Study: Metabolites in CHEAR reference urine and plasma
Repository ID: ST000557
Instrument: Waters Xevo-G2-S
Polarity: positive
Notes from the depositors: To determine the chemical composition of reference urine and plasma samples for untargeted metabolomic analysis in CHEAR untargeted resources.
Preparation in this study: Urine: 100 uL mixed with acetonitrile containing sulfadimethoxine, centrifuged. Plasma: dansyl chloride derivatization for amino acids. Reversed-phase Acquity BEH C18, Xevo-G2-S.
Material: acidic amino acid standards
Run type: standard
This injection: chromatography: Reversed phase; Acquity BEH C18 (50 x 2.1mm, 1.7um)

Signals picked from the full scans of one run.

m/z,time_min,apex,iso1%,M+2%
135.988,4.61,3.0e2,-,-
1134.514,4.61,3.0e2,-,-
166.993,4.61,2.8e2,-,-
178.128,4.62,1.0e3,-,-
138.990,4.62,6.4e2,-,-
502.124,4.62,4.9e2,-,-
194.528,4.62,3.5e2,-,-
258.894,4.62,2.9e2,-,-
301.071,4.62,2.2e2,-,-
176.972,4.64,4.9e2,-,-
158.001,4.64,4.6e2,-,-
251.055,4.64,3.8e2,-,-
131.533,4.64,3.5e2,-,-
254.972,4.64,3.0e2,-,-
254.076,4.66,8.0e2,-,-
236.943,4.66,7.0e2,-,-
274.021,4.66,5.6e2,-,-
288.921,4.66,5.2e2,-,-
297.614,4.66,4.5e2,-,-
397.185,4.66,4.1e2,-,-
173.114,4.66,3.9e2,-,-
110.025,4.66,3.6e2,-,-
159.974,4.66,3.3e2,-,-
140.999,4.66,3.2e2,-,-
113.964,4.66,3.0e2,-,-
125.967,4.66,2.8e2,-,-
399.028,4.66,2.8e2,-,-
182.516,4.66,2.6e2,-,-
502.116,4.68,9.2e2,-,-
1111.461,4.68,6.2e2,-,-
186.984,4.68,5.7e2,-,-
311.999,4.68,5.6e2,-,-
184.977,4.68,5.5e2,-,-
135.994,4.68,5.2e2,-,-
252.020,4.68,5.1e2,-,-
224.129,4.68,3.7e2,-,-
585.044,4.68,3.5e2,-,-
196.029,4.68,2.5e2,-,-
303.885,4.69,7.9e2,-,-
238.045,4.69,7.8e2,-,-
